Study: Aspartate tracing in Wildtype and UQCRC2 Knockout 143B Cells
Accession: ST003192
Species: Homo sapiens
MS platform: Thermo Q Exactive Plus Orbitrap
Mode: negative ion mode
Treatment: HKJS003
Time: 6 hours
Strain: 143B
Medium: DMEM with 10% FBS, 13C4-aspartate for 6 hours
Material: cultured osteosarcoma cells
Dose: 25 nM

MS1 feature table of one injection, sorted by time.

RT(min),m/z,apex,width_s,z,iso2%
11.43,105.044,4.9e4,6,-,-
11.43,175.061,4.8e4,6,-,-
11.43,147.029,4.7e4,47,-,-
11.43,150.066,4.6e4,6,-,-
11.43,187.061,2.8e4,12,-,-
11.43,77.968,2.8e4,13,-,-
11.44,294.993,7.9e4,47,-,-
11.46,175.024,1.9e5,16,-,-
11.46,193.026,1.2e5,44,-,-
11.46,125.899,1.1e5,12,-,-
11.46,184.954,8.7e4,41,-,-
11.46,157.013,7.0e4,19,-,-
11.46,368.999,3.8e4,19,-,-
11.46,113.014,3.5e4,15,-,-
11.46,162.892,2.7e4,34,-,-
11.48,158.081,4.5e4,88,-,-
11.48,108.020,3.3e4,6,-,-
11.48,127.013,2.6e4,6,-,-
11.50,94.036,2.0e5,70,-,-
11.50,99.018,3.2e4,28,-,-
11.50,273.942,3.0e4,20,-,-
11.53,372.970,5.0e4,44,-,-
11.53,170.081,3.4e4,22,-,-
11.53,81.044,3.1e4,20,-,-
11.53,255.250,2.6e4,32,-,-
11.53,128.070,2.4e4,9,-,-
11.55,120.044,2.8e4,9,-,-
11.55,132.029,2.6e4,20,-,-
11.55,72.008,2.4e4,7,-,-
11.58,176.935,1.6e5,42,-,-
11.58,304.078,6.2e4,13,-,-
11.58,191.027,3.5e4,7,-,-
11.58,186.084,2.8e4,12,-,-
11.60,157.115,6.2e4,10,-,-
11.60,286.067,3.0e4,16,-,-
11.60,214.188,2.4e4,25,-,-
11.63,252.924,4.4e4,53,-,-
11.63,108.020,3.9e4,16,-,-
11.63,138.946,3.0e4,13,-,-
11.63,290.945,2.7e4,35,-,-
11.63,99.080,2.7e4,7,-,-
11.63,127.050,2.7e4,23,-,-
11.65,131.081,4.4e4,16,-,-
11.65,214.968,3.2e4,12,-,-
11.65,152.070,2.9e4,41,-,-
11.65,151.075,2.9e4,35,-,-
11.65,196.909,2.8e4,6,-,-
11.65,186.157,2.7e4,23,-,-
11.68,123.901,2.2e5,64,-,-
11.68,133.064,3.8e4,111,-,-
11.68,197.154,3.3e4,63,-,-
11.68,105.054,2.4e4,13,-,-
11.70,157.115,5.5e4,15,-,-
11.70,193.022,4.1e4,9,-,-
11.70,211.169,3.4e4,18,-,-
11.70,81.044,2.7e4,15,-,-
11.70,422.087,1.1e5,14,1,-
11.72,157.128,6.1e4,13,-,-
11.72,118.040,6.0e4,7,-,-
11.72,122.035,4.5e4,7,-,-
11.72,154.997,3.9e4,15,-,-
11.72,156.102,3.6e4,16,-,-
11.72,107.043,3.1e4,9,-,-
11.72,187.106,3.1e4,29,-,-
11.72,206.046,2.6e4,19,-,-
11.72,162.066,2.4e4,9,-,-
11.75,121.051,5.2e4,7,-,-
11.75,99.007,4.5e4,32,-,-
11.75,105.044,3.2e4,7,-,-
11.75,126.091,2.5e4,9,-,-
11.75,113.034,2.5e4,19,-,-
11.77,125.899,7.2e4,6,-,-
11.80,77.968,2.6e4,18,-,-
11.82,161.008,6.7e4,18,-,-
11.82,238.897,3.9e4,50,-,-
11.82,137.096,3.9e4,124,-,-
11.82,108.020,3.4e4,6,-,-
11.82,132.983,3.4e4,12,-,-
11.82,224.915,3.1e4,5,-,-
11.82,153.054,3.0e4,10,-,-
11.82,179.070,2.6e4,18,-,-
11.82,406.001,2.5e4,77,-,-
11.82,174.011,2.4e4,18,-,-
11.85,216.915,5.9e4,53,-,-
11.85,192.102,3.5e4,181,-,-
11.85,137.890,2.8e4,9,-,-
11.87,141.091,2.0e5,18,-,-
11.87,157.129,6.1e4,12,-,-
11.87,136.995,3.7e4,93,-,-
11.89,87.044,2.0e5,23,-,-
11.89,125.899,6.6e4,9,-,-
11.89,196.928,4.9e4,60,-,-
11.89,170.899,3.6e4,34,-,-
11.89,110.974,2.6e4,29,-,-
11.89,312.891,2.4e4,58,-,-
11.92,328.058,5.6e4,80,-,-
11.92,112.011,3.4e4,13,-,-
11.92,160.891,3.0e4,13,-,-
11.92,119.034,2.9e4,35,-,-
11.97,83.024,1.4e5,10,-,-
11.97,91.029,7.6e4,15,-,-
11.97,150.066,4.1e4,9,-,-
11.97,214.926,2.5e4,7,-,-
11.99,137.949,2.4e4,10,-,-
12.02,255.246,3.4e4,7,-,-
12.04,148.050,7.4e4,9,-,-
12.04,134.035,4.3e4,6,-,-
12.04,82.040,3.1e4,6,-,-
12.04,150.055,2.6e4,10,-,-
12.04,111.080,2.4e4,10,-,-
12.06,543.950,2.7e4,24,-,-
12.06,191.107,2.3e4,9,-,-
12.07,521.983,1.2e5,22,1,4
12.11,579.026,1.2e5,15,1,6
12.11,255.246,3.5e4,6,-,-
12.14,216.853,1.6e5,39,-,-
12.14,157.128,6.0e4,9,-,-
12.14,295.831,3.9e4,31,-,-
12.14,108.020,3.7e4,13,-,-
12.14,126.091,2.5e4,7,-,-
12.14,126.055,2.4e4,25,-,-
12.16,132.983,2.5e4,12,-,-
12.19,157.114,4.6e4,7,-,-
12.19,158.943,4.4e4,80,-,-
12.19,217.853,4.1e4,31,-,-
12.19,93.000,3.9e4,64,-,-
12.21,111.007,2.2e5,47,-,-
12.21,294.831,1.3e5,38,-,-
12.21,125.899,6.8e4,12,-,-
12.21,118.931,4.2e4,47,-,-
12.23,87.044,1.7e5,13,-,-
12.23,338.795,3.6e4,50,-,-
12.23,179.055,3.4e4,9,-,-
12.23,206.046,2.9e4,26,-,-
12.26,132.055,2.3e5,6,-,-
12.26,145.050,1.8e5,6,-,-
12.26,131.034,1.5e5,6,-,-
12.26,122.035,1.2e5,6,-,-
12.26,83.024,1.1e5,9,-,-
12.26,163.061,1.1e5,4,-,-
12.26,91.029,1.0e5,6,-,-
12.26,136.050,9.8e4,4,-,-
12.26,148.050,9.5e4,7,-,-
12.26,118.040,8.5e4,6,-,-
12.26,134.035,8.4e4,6,-,-
12.26,92.024,8.0e4,6,-,-
12.26,120.055,7.8e4,7,-,-
12.26,130.040,7.7e4,6,-,-
12.26,105.044,6.8e4,6,-,-
12.26,133.051,5.8e4,4,-,-
12.26,186.077,5.6e4,6,-,-
12.26,150.066,5.3e4,4,-,-
12.26,187.061,4.6e4,6,-,-
12.26,124.050,4.2e4,9,-,-
12.26,82.040,4.1e4,6,-,-
12.26,162.066,4.1e4,4,-,-
12.26,81.044,3.9e4,15,-,-
12.26,194.939,3.1e4,35,-,-
12.26,292.836,2.5e4,20,-,-
12.26,152.070,2.5e4,6,-,-
12.26,136.961,2.3e4,15,-,-
12.28,336.795,2.5e4,20,-,-
12.28,156.138,2.4e4,23,-,-
12.29,337.796,3.5e4,29,-,-
12.31,340.795,4.6e4,32,-,-
12.31,339.796,3.3e4,23,-,-
12.31,136.995,3.0e4,26,-,-
12.31,125.034,2.8e4,10,-,-
12.31,110.974,2.8e4,13,-,-
12.31,122.060,2.4e4,9,-,-
12.31,342.797,2.3e4,22,-,-
12.33,125.899,5.9e4,4,-,-
12.33,84.008,3.3e4,71,-,-
12.33,186.084,2.8e4,13,-,-
12.33,351.860,2.4e4,25,-,-
12.36,99.924,1.7e5,64,-,-
12.36,156.894,6.4e4,51,-,-
12.36,334.797,3.6e4,25,-,-
12.36,164.115,3.2e4,28,-,-
12.36,120.044,2.3e4,15,-,-
12.38,159.893,5.3e4,67,-,-
12.38,116.932,4.1e4,6,-,-
12.38,318.848,3.0e4,20,-,-
12.38,177.902,2.9e4,18,-,-
12.38,137.890,2.8e4,39,-,-
12.38,180.957,2.7e4,44,-,-
12.38,118.008,2.5e4,16,-,-
12.38,93.030,2.3e4,12,-,-
12.41,162.892,8.5e4,42,-,-
12.41,157.128,7.0e4,10,-,-
12.41,157.115,6.6e4,9,-,-
12.43,87.044,1.7e5,28,-,-
12.43,154.061,3.7e4,28,-,-
12.43,158.892,3.4e4,38,-,-
12.43,119.034,2.5e4,16,-,-
12.43,132.029,2.4e4,15,-,-
12.43,231.014,2.8e4,15,-,-
12.45,164.107,2.4e4,10,-,-
12.45,132.983,2.4e4,6,-,-
12.48,236.870,1.2e5,68,-,-
